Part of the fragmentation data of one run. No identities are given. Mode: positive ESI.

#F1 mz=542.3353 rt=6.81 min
86.099 2
104.109 26
146.985 18
184.078 3
337.281 11
338.289 3
439.230 2
483.261 100
484.265 31
485.266 4
542.335 20

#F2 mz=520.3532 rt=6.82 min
86.098 4
104.109 21
125.002 6
184.077 100
185.081 6
258.116 3
337.283 3
502.342 4
520.354 22

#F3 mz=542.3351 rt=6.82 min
86.098 3
104.109 26
146.985 17
184.078 4
337.283 11
338.286 3
439.237 2
483.262 100
484.264 29
485.268 6
542.335 17

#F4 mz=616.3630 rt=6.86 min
155.014 8
188.096 13
206.107 8
283.026 6
313.281 42
314.284 11
335.082 5
339.298 100
340.300 26
441.250 4
514.302 6
532.318 15
533.317 4
540.017 9

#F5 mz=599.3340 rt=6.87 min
98.986 4
155.014 12
173.025 3
261.043 3
265.259 5
335.082 3
339.298 100
340.301 26
341.304 3

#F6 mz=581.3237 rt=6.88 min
98.986 12
109.103 3
121.105 5
135.118 8
144.069 9
155.013 100
156.017 4
247.246 10
265.259 24
266.263 4
317.069 7
339.298 37
340.302 10
427.316 4

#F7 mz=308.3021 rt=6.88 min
98.062 6
123.046 3
137.064 4
193.128 23
308.303 100

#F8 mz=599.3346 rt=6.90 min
98.986 4
155.014 12
173.025 3
261.043 3
265.259 5
335.082 3
339.298 100
340.301 25
341.304 3

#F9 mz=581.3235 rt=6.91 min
98.986 13
109.103 4
121.103 6
135.119 7
144.068 3
149.136 3
155.014 100
247.247 10
265.259 22
266.261 4
317.071 8
339.297 40
340.302 11
427.315 3

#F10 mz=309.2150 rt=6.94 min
123.046 6
137.061 11
165.095 100
166.099 7
179.107 8
193.124 25
245.188 7
263.203 6
291.203 6

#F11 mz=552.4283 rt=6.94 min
86.098 16
185.170 18
199.185 45
200.187 8
213.165 40
227.181 100
228.183 13
281.232 8
295.245 11
326.252 42
327.255 8
340.269 26
341.270 10
439.343 15

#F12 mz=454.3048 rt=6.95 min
155.014 4
173.026 3
239.242 3
282.285 13
283.289 6
313.281 100
314.285 25
315.292 3

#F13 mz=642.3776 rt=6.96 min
122.062 10
140.074 9
152.074 16
188.096 41
206.107 11
220.042 9
294.080 6
339.298 100
340.301 24
540.323 13
558.333 40
559.339 15
588.344 7
606.354 9

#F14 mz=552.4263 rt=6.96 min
86.098 14
185.168 30
199.185 63
213.165 64
227.181 100
228.184 22
253.234 10
295.244 13
326.252 53
327.255 13
340.268 38
394.316 10
411.344 11
439.339 18

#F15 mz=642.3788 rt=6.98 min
122.063 6
140.073 7
152.073 13
188.095 37
206.107 11
220.043 6
294.081 8
339.298 100
340.302 23
540.322 13
541.328 6
558.334 40
559.337 16
606.358 6

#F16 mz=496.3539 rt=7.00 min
86.098 4
104.109 20
125.002 6
184.078 100
185.081 6
258.117 3
313.283 5
478.343 4
496.354 20

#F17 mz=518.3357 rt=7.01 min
86.099 3
104.109 20
146.985 14
184.078 6
313.282 17
314.287 4
415.233 2
459.262 100
460.264 27
461.265 4
518.337 15

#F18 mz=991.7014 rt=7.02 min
104.109 7
184.078 13
478.342 4
496.354 100
497.357 25
498.359 4
518.336 3
991.700 16

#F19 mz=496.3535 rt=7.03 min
86.098 4
104.109 20
125.002 6
184.078 100
185.081 6
258.117 3
313.282 5
478.343 4
496.354 19

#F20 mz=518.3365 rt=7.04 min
86.099 6
104.108 26
125.003 2
146.985 14
184.078 92
185.081 3
313.281 15
314.284 5
459.262 100
460.264 29
461.269 3
518.336 15

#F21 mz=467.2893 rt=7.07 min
95.088 5
98.985 26
155.014 76
239.242 7
313.282 100
314.285 35
449.279 5

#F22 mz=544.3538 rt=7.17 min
86.099 3
104.109 26
146.985 14
339.300 12
340.304 3
441.253 2
485.279 100
486.282 27
487.284 4
504.367 3
544.354 18

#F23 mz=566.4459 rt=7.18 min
86.098 12
199.186 48
200.189 6
227.182 100
228.185 14
267.251 7
295.247 10
340.269 57
341.273 14
408.334 5
425.361 7
426.365 3
453.358 15
454.359 5

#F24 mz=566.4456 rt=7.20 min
86.098 11
199.186 48
200.189 5
227.182 100
228.185 15
267.251 6
295.247 10
340.269 54
341.273 11
408.334 4
425.360 7
453.357 13
454.361 4
538.449 3

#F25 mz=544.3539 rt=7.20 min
86.097 3
104.109 26
146.985 14
339.300 16
340.303 4
441.248 2
485.279 100
486.281 29
487.286 4
504.361 2
544.354 21

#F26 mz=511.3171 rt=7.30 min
95.087 3
98.987 5
104.108 5
121.104 3
123.117 3
135.120 4
155.013 15
173.025 7
184.078 18
247.064 3
265.261 4
339.299 100
340.300 25
341.308 5

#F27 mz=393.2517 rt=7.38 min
71.087 5
81.071 4
85.104 7
95.087 5
98.986 34
109.105 7
155.014 100
156.018 3
369.203 3

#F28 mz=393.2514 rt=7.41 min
81.072 4
95.088 13
98.986 32
109.103 9
155.013 100
239.241 4

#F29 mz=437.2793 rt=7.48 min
83.087 4
95.085 4
98.986 16
109.103 7
121.104 7
135.122 12
149.137 8
155.015 29
165.168 4
247.250 5
265.260 6
339.299 100
340.303 26
341.298 4

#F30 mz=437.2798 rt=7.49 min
95.088 9
97.105 7
98.986 21
109.103 9
121.106 8
123.121 6
135.121 7
155.014 18
173.022 5
265.261 5
337.286 7
339.247 5
339.299 100
340.303 28

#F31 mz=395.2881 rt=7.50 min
98.987 5
155.013 11
395.287 100

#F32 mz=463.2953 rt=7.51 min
81.071 7
95.088 7
98.986 27
109.105 8
121.103 5
123.119 6
127.019 36
147.119 5
155.014 66
183.046 55
201.058 17
263.244 7
337.283 100
338.285 28

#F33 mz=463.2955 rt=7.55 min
95.087 7
98.986 30
109.104 5
123.120 7
127.019 26
155.014 56
161.136 5
183.046 53
201.056 14
263.245 6
337.284 100
338.287 24
340.300 6
460.269 8

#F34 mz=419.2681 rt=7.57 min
79.057 5
81.072 5
83.089 4
93.073 7
95.088 11
98.986 42
109.104 7
121.102 12
135.121 6
149.134 4
155.014 100
156.019 8
247.249 9
265.258 7

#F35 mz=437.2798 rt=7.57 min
83.088 6
95.087 7
97.103 5
98.987 29
109.103 7
121.104 8
135.120 14
149.137 6
155.014 54
173.026 12
247.248 8
265.259 12
339.300 100
340.303 24

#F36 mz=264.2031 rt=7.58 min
122.062 4
136.077 4
147.072 12
151.069 6
161.092 7
165.082 18
166.127 4
174.095 6
192.143 5
204.142 19
208.135 14
221.148 6
246.192 35
264.203 100

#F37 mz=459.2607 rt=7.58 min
81.072 5
98.987 8
121.103 8
135.119 7
155.015 17
183.045 10
195.008 23
337.285 22
339.299 59
340.303 17
341.307 8
379.288 9
441.245 8
459.261 100

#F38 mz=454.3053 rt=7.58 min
95.088 5
97.104 6
98.987 16
109.106 4
111.119 5
121.105 11
135.119 8
155.013 47
173.028 7
247.248 8
265.259 17
266.262 4
339.299 100
340.301 31

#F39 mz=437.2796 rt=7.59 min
83.088 6
95.088 8
97.103 5
98.987 33
109.104 9
121.103 6
135.120 13
149.136 5
155.014 50
173.025 11
247.249 6
265.259 13
339.300 100
340.302 24

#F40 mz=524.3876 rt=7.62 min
86.099 2
104.109 18
125.003 6
184.078 100
185.081 6
258.117 3
341.315 4
506.376 5
524.388 26

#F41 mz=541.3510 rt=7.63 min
104.108 2
134.063 1
136.078 2
146.983 2
184.071 1
265.259 1
306.085 1
313.282 6
341.314 3
365.119 3
487.294 10
526.305 1
538.336 1
541.352 100

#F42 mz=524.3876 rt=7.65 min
86.099 3
104.109 20
125.003 6
184.078 100
185.080 6
258.118 3
341.315 4
506.375 5
524.388 22

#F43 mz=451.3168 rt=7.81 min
113.002 5
153.057 4
155.012 4
169.029 6
313.278 3
339.299 10
340.303 3
451.316 100

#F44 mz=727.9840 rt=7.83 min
89.061 8
111.047 4
133.090 23
177.118 11
243.129 4
283.271 100
284.275 22
287.156 6
349.194 3
375.261 15
393.215 4
437.252 5
481.278 6
525.307 5

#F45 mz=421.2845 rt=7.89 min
98.986 31
121.104 7
155.015 100
183.046 31
203.058 6
265.261 6
365.118 15
373.238 5

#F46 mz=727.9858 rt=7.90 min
89.062 11
133.090 24
177.118 12
221.144 3
239.156 4
239.246 3
283.272 100
284.275 24
287.158 5
331.187 4
349.194 3
437.251 6
481.279 5
525.308 4

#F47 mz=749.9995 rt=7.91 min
89.061 9
133.089 25
177.117 9
221.145 4
239.156 3
243.126 4
283.272 100
284.276 21
287.156 4
331.184 3
393.223 4
437.246 4
481.277 7
525.305 4

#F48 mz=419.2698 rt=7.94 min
95.089 7
98.987 36
107.089 6
109.104 8
116.995 4
121.103 9
123.122 5
135.121 7
149.138 4
155.015 100
156.017 5
183.046 5
247.251 7
265.263 20

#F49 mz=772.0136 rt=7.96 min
89.062 8
133.089 22
155.074 3
177.117 9
221.145 2
239.244 3
243.130 3
283.272 100
284.275 17
287.158 3
331.187 3
437.251 4
481.278 4
525.305 4

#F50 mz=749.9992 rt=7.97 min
87.046 2
89.062 9
133.089 22
177.118 9
199.103 3
243.130 4
283.273 100
284.276 21
285.279 2
287.158 3
331.187 3
437.251 3
481.279 4
525.306 3

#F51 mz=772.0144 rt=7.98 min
89.062 9
133.089 22
155.076 3
177.117 9
239.245 3
243.129 3
283.185 3
283.272 100
284.276 23
287.157 4
331.185 3
437.251 3
481.278 5
525.309 3

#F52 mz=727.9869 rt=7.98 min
89.062 9
133.089 18
155.074 3
177.117 8
199.102 3
239.245 2
243.131 4
283.184 3
283.272 100
284.275 20
287.158 3
437.250 4
481.280 3
525.304 3

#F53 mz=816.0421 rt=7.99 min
89.062 7
133.089 20
177.117 9
221.146 2
283.184 3
283.272 100
284.276 21
285.279 2
287.156 2
331.186 4
375.213 2
481.279 3
525.305 4
569.333 3

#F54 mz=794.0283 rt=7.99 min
89.062 9
133.090 21
155.075 3
177.117 9
239.246 2
283.184 2
283.272 100
284.276 21
287.157 3
331.186 3
375.213 2
437.251 2
481.278 3
525.306 3

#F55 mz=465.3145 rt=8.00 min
83.088 4
95.090 4
98.987 23
109.104 4
121.104 5
127.019 20
155.016 36
183.047 45
201.057 10
255.240 5
265.265 4
339.301 100
340.305 32
341.309 3

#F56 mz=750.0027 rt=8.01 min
89.062 7
133.090 20
155.074 2
177.117 7
239.158 2
239.243 2
243.130 3
283.273 100
284.276 22
287.159 3
331.187 3
437.251 3
481.280 4
525.308 3

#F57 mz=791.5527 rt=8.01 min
89.062 7
133.090 19
155.075 2
177.117 9
184.079 4
243.133 2
283.273 100
284.276 20
287.159 3
331.186 3
375.213 3
437.253 3
481.277 4
525.307 4

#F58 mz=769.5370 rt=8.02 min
89.063 8
133.090 20
155.076 3
177.118 9
239.244 2
255.240 3
283.185 2
283.273 100
284.276 18
287.159 3
331.187 3
437.251 4
481.279 4
525.309 3

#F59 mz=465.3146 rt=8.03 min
95.088 4
98.987 26
109.103 3
121.104 4
127.019 29
149.137 3
155.015 51
183.047 48
184.051 4
201.059 11
265.261 4
339.301 100
340.305 30
341.308 4

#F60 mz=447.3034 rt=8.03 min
98.987 37
109.101 5
155.015 100
156.016 10
173.026 7
183.047 73
184.052 7

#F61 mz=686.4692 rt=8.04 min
89.062 8
133.089 15
155.076 3
177.117 6
239.248 3
243.128 3
283.273 100
284.277 22
285.280 3
331.185 3
349.199 2
437.255 5
683.435 6
683.935 5

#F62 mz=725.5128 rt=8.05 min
89.062 6
133.090 17
155.076 3
177.118 7
239.244 2
243.130 3
255.240 5
283.273 100
284.277 20
287.158 4
331.187 3
375.215 2
437.252 3
481.280 5

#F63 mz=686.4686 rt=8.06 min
89.062 7
133.090 14
155.076 3
177.117 5
239.245 3
283.273 100
284.277 23
285.280 3
287.157 3
331.187 3
437.248 3
481.280 4
683.428 5
683.929 3

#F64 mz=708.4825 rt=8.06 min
89.063 5
133.090 13
177.118 4
239.245 2
283.273 100
284.276 22
285.281 3
287.159 2
331.187 2
393.227 2
437.255 4
481.279 3
705.447 4
705.950 4

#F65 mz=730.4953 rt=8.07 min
89.063 6
133.090 13
155.075 2
177.117 4
239.245 2
283.273 100
284.277 22
285.279 3
287.157 2
437.253 4
481.280 4
525.307 2
727.457 4
727.961 4

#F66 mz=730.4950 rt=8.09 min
89.062 5
133.089 12
177.119 5
239.245 2
283.273 100
284.277 23
285.280 3
437.253 4
481.282 3
727.459 5
727.959 3

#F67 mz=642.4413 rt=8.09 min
89.062 5
111.046 2
133.089 9
177.118 4
239.248 4
243.130 3
283.274 100
284.278 21
285.277 3
287.162 3
331.186 3
437.251 3
639.400 6
639.905 3

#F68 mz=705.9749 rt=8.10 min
89.062 6
133.090 14
155.075 2
177.118 6
239.245 3
243.130 2
283.273 100
284.277 21
285.280 3
287.159 3
331.185 2
375.214 2
437.251 2

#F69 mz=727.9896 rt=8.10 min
89.062 6
133.090 16
155.075 2
177.119 6
239.245 3
243.132 3
255.241 2
283.274 100
284.277 21
285.280 2
287.159 3
331.189 3

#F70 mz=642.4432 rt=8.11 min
89.063 6
111.046 2
133.091 12
155.074 2
177.118 4
199.103 2
239.246 3
243.132 2
283.273 100
284.278 23
287.160 3
331.189 2
639.403 4
639.905 3

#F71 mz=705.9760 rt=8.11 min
89.063 5
133.090 14
155.076 2
177.118 6
239.246 2
243.131 2
283.274 100
284.277 19
285.280 2
287.161 3
331.186 3
375.216 2

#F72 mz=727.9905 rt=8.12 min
89.063 6
133.090 14
177.118 6
239.246 2
243.133 2
255.241 6
283.274 100
284.277 20
287.159 2
331.187 2
374.273 4
374.774 3
377.280 21
378.284 3

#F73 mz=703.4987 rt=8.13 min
89.062 5
133.091 14
155.075 2
177.118 5
239.245 3
283.274 100
284.277 20
285.280 2
287.159 2

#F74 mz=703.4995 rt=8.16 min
89.062 4
133.090 13
155.075 2
177.119 5
239.246 2
243.133 2
283.274 100
284.277 19
287.160 2
331.187 2
348.300 21
349.303 3
377.280 9
378.282 2

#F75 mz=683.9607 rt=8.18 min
89.063 4
133.090 12
155.075 3
177.118 5
199.103 2
239.245 2
243.131 2
255.240 6
283.273 100
284.277 22
285.281 2
287.160 2

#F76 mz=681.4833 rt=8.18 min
89.062 5
133.090 12
177.118 5
239.244 2
255.242 3
283.273 100
284.276 17
287.157 3

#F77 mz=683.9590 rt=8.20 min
89.062 5
133.089 13
155.074 2
177.117 4
239.246 2
255.240 3
283.273 100
284.276 18
287.158 2

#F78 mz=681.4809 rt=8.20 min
89.062 6
133.090 11
177.116 5
243.130 2
283.273 100
284.276 20

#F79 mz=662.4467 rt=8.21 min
89.063 6
95.089 2
133.090 11
177.118 6
239.245 2
243.130 3
283.191 2
283.273 100
284.276 23
285.281 3
365.119 4
393.223 2

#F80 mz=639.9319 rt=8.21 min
89.063 8
133.089 11
155.075 3
177.117 4
239.245 3
255.242 4
283.183 2
283.272 100
284.276 19
285.278 2
287.159 2

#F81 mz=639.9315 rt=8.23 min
89.061 5
133.088 11
155.074 2
177.117 4
243.129 2
283.272 100
284.276 21
285.279 2
331.188 2

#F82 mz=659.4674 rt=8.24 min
89.063 7
133.090 15
177.118 5
243.132 2
283.272 100
284.277 18
285.279 2
305.169 2
309.288 2
365.118 6
393.225 3
437.246 2
656.400 2
656.923 2

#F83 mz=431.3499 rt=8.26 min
81.072 8
95.086 8
97.103 6
109.103 10
121.103 10
122.109 5
123.121 5
131.075 6
135.121 18
149.135 9
247.249 11
265.261 14
339.299 100
340.301 19

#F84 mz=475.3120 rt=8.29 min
147.121 5
251.054 77
252.057 10
269.062 10
299.070 5
307.117 100
308.122 16
363.183 86
364.187 20
419.247 6

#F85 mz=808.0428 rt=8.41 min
89.063 11
131.072 5
133.088 24
177.118 16
283.271 8
311.305 100
312.308 24
349.195 5
353.278 15
365.115 23
393.220 5
481.275 8
525.305 6
569.338 5

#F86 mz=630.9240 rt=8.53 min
89.062 6
99.047 2
133.088 9
177.117 3
283.271 100
284.274 18
285.278 3
311.304 12
312.306 3

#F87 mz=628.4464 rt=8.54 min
111.047 3
133.089 12
177.117 5
283.271 100
284.275 20
285.278 2
311.302 11

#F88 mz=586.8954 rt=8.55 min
89.062 5
133.089 7
177.116 3
283.271 100
284.275 20
285.277 3
311.303 2

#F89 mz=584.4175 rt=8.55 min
89.062 4
133.089 7
155.074 3
177.115 3
283.271 100
284.275 21
285.278 2
311.302 2

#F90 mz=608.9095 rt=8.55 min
89.061 5
133.088 6
177.116 3
283.271 100
284.275 20
285.277 2
311.302 3

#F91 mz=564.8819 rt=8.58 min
89.061 4
133.089 7
177.118 3
283.271 100
284.275 22
285.278 2

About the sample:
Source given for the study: food metagenome
Instrument: maXis
Method: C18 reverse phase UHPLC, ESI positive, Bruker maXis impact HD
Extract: ethanol-water (19:1)
Material: Chocolate_syrup_thin_type
Food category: food_source_plant
Setting: solid material, frozen
Project: GFOP - Food - Beverage - Data set 1
Keywords: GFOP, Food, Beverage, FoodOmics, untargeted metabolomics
